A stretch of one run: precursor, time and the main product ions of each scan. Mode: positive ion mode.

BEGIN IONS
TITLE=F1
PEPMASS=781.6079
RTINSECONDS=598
146.9839 4
149.1337 7
184.0724 8
191.1859 5
197.0813 54
217.1973 5
231.1025 8
237.1189 7
441.2986 12
448.9850 5
455.3393 5
467.3008 6
467.3293 10
475.4342 4
509.2974 15
509.3402 7
509.3604 14
509.4502 18
510.4592 9
522.4509 7
577.4203 29
577.5143 78
577.5580 6
587.0560 9
598.4662 3
639.4821 3
671.2429 4
671.3202 5
671.3412 9
671.4109 10
671.5040 97
671.5594 9
671.5809 5
671.6957 7
722.4762 16
781.6168 100
END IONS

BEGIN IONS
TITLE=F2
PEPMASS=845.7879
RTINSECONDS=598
261.2208 4
263.2372 4
313.2740 4
509.4542 7
533.4531 5
545.4515 13
546.4589 21
547.4703 60
548.4736 100
549.4847 22
550.4907 30
561.4868 6
571.4693 37
572.4738 75
573.4853 20
574.4880 38
575.5010 36
576.5043 62
577.5195 5
578.5194 8
599.4990 24
600.5049 51
601.5168 5
602.5181 16
604.5342 8
806.5690 16
806.7181 38
810.7036 8
827.7133 47
828.7127 80
843.0651 7
END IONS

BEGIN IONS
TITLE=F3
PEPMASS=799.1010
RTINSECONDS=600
184.0723 27
217.0170 39
411.0459 66
573.4835 35
587.0562 4
605.0726 24
758.5696 74
786.5974 100
799.1102 5
END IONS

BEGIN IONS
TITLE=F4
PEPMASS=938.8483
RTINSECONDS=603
59.0638 23
879.7415 27
893.7208 3
917.6975 100
END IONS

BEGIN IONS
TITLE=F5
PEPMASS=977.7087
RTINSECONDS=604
879.7444 6
917.6986 24
938.7994 100
END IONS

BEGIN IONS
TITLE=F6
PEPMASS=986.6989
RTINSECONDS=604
599.5016 5
901.7220 32
917.6961 17
938.7987 69
977.7356 100
986.6990 33
END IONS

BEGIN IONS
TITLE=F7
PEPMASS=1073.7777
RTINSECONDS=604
195.0352 42
599.4963 4
879.7533 4
901.7240 89
917.7031 13
928.7514 5
938.7992 75
952.7419 5
977.7361 100
986.6988 60
986.7958 6
986.8431 4
1073.7737 53
END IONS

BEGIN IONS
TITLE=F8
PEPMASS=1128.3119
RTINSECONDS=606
221.0840 2
239.0941 1
281.0516 3
295.1026 1
299.0611 1
339.2893 1
341.0181 1
355.0697 9
359.0285 1
369.1213 1
415.0353 1
429.0878 11
503.1060 4
577.1224 1
599.5008 1
601.5175 11
625.5173 5
647.5008 4
649.5184 3
651.1411 1
673.5184 1
929.7576 2
946.7852 20
1111.2872 3
1128.3141 100
END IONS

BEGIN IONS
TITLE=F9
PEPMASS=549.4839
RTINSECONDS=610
163.1123 3
165.0916 15
177.0884 3
191.1049 3
195.0345 4
205.1224 4
264.2700 3
265.2703 5
371.0540 7
401.3377 4
411.3662 3
429.3710 76
549.4866 100
END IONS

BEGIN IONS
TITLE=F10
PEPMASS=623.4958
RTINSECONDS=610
429.3691 4
549.4883 11
573.4874 100
END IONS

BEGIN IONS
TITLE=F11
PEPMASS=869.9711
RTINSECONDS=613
535.4697 9
537.4860 88
547.4754 6
549.4879 3
561.4879 95
563.5045 9
575.5018 100
577.5168 4
589.5173 7
834.7547 96
END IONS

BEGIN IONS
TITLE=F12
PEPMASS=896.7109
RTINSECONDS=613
293.2268 4
311.2368 8
313.2730 5
551.5022 100
561.4838 3
575.5026 11
599.5026 7
623.5013 53
834.7499 5
879.7418 19
893.7007 23
893.9269 3
END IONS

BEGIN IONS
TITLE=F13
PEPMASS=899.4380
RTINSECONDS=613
263.2372 5
339.2897 3
551.5037 4
599.5013 86
600.5062 39
601.5159 100
602.5208 51
603.5337 10
604.5366 4
863.7466 4
864.7487 3
881.7583 33
882.7613 32
896.7700 5
END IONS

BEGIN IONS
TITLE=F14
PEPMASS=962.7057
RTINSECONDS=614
601.5198 3
877.7236 7
904.7418 4
948.7980 15
953.7556 100
962.7024 13
END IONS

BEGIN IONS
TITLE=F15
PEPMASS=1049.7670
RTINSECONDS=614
195.0356 13
877.7252 10
904.7423 100
948.7979 5
953.7512 47
962.6988 10
989.7167 50
989.8284 18
1049.7520 8
END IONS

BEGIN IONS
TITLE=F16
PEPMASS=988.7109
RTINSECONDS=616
903.7416 74
924.7975 4
942.7777 16
943.7212 100
988.7168 64
END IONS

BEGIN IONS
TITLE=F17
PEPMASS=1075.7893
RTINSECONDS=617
195.0348 29
903.7405 100
930.7656 3
943.7230 32
943.8322 3
988.7110 63
1075.7903 25
END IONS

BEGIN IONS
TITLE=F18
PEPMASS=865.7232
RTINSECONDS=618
239.2382 3
549.4863 46
551.5024 43
575.5023 100
577.5180 32
603.5335 14
865.7277 50
END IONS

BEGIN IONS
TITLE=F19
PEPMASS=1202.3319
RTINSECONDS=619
355.0694 7
429.0886 9
503.1069 4
577.5192 32
589.5157 13
599.4999 8
601.5208 6
623.5034 9
649.5173 9
886.7862 8
905.7614 4
922.7863 89
1185.3186 3
1202.3350 100
END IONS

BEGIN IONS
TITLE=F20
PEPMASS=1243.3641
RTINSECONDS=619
299.0601 3
355.0692 7
429.0883 10
503.1024 5
577.5193 10
589.5200 4
623.5018 3
649.5206 4
886.7776 3
922.7859 39
1202.3323 100
1243.3669 23
END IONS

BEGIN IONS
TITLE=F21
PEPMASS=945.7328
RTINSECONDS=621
853.7280 5
929.7579 100
938.8141 12
945.7316 15
END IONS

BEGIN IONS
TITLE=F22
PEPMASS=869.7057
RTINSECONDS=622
551.5034 100
575.5086 7
813.7249 5
831.7424 23
869.6982 48
END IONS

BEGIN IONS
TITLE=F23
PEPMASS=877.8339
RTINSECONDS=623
265.2470 3
551.5032 8
575.5012 15
576.5056 50
577.5106 93
578.5161 100
579.5245 77
580.5275 54
601.5178 9
602.5217 45
603.5252 89
604.5280 77
605.5413 4
606.5466 4
842.7541 3
860.7698 27
869.7013 9
875.0181 6
END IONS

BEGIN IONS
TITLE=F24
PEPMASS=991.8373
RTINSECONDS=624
906.7612 50
950.8174 5
955.7708 100
991.8421 15
END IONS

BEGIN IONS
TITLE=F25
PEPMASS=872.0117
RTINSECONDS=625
561.4861 6
563.5024 100
565.5179 41
575.5029 49
577.5155 34
589.5181 71
591.5327 8
603.5339 48
862.7831 76
END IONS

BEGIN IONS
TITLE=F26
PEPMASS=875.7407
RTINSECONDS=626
263.2366 4
573.4874 5
574.4906 10
575.5025 59
576.5050 85
577.5172 54
578.5203 80
580.5369 5
601.5180 58
602.5209 100
603.5351 5
604.5364 9
840.7519 5
858.7628 25
873.0193 4
END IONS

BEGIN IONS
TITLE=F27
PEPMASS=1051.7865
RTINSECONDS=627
195.0340 10
599.5017 47
601.5165 35
603.5338 13
627.5335 53
629.5483 100
631.5665 5
909.7895 21
926.8155 28
1051.7816 13
END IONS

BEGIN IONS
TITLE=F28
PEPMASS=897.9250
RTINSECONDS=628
575.5031 16
587.4980 4
589.5189 100
591.5339 86
601.5180 86
603.5322 23
615.5303 17
871.7758 5
888.7958 24
END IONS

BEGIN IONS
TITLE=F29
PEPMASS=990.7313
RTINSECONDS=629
905.7549 49
921.7371 19
932.7767 3
981.7830 100
990.7330 48
END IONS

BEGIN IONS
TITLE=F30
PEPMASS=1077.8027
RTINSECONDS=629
195.0355 22
829.7283 4
905.7528 100
921.7285 7
932.7712 7
981.7823 50
990.7354 68
990.8501 5
1077.7985 22
END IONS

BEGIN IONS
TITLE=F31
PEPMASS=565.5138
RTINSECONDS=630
195.0346 30
268.9489 4
310.9981 6
329.0060 13
371.0535 100
565.5172 36
END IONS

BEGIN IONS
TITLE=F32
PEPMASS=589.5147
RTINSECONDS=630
195.0350 17
201.0449 4
268.9505 2
310.9976 4
329.0074 9
353.0421 2
371.0537 52
395.0721 11
565.0848 2
565.5173 21
589.5189 100
END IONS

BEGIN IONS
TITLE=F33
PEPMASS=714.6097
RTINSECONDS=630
264.2670 15
282.2825 3
369.3526 32
371.0544 15
395.0741 7
565.5179 14
589.5184 100
632.6317 21
714.6140 15
END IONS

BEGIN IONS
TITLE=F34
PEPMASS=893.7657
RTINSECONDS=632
265.2535 5
575.5033 9
577.5182 100
579.5331 7
603.5342 65
605.5477 3
END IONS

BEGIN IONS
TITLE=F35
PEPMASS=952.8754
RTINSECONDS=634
297.2576 4
313.2532 7
315.2690 8
339.2892 6
341.3042 7
577.5139 6
603.5346 82
605.5505 53
625.5191 13
631.5652 27
651.5348 84
653.5502 77
655.5656 40
679.5660 9
917.8105 13
919.7996 58
935.8061 100
949.8151 7
END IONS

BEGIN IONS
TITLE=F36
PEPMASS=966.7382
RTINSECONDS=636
881.7534 23
908.7720 8
943.8428 100
966.7316 31
END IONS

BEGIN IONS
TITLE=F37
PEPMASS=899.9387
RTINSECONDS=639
599.5047 3
600.5081 5
601.5180 16
602.5236 7
603.5329 5
867.7879 4
882.7602 3
885.7896 100
END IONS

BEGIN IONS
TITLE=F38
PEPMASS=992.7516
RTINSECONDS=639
907.7722 53
944.8481 100
992.7510 54
END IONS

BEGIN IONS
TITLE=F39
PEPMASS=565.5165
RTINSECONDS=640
195.0357 28
310.9966 5
329.0074 13
371.0537 100
565.5189 60
END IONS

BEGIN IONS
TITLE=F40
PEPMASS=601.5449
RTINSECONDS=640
195.0350 18
263.2367 7
265.2523 6
310.9958 4
329.0083 13
353.0471 4
371.0540 100
565.0837 8
565.5180 86
599.6206 6
END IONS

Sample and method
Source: Rattus norvegicus
Preparation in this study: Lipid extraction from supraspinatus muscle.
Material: supraspinatus muscle
Health: rotator cuff tear
Setting: left shoulder
Time: 0 days after surgery
Study: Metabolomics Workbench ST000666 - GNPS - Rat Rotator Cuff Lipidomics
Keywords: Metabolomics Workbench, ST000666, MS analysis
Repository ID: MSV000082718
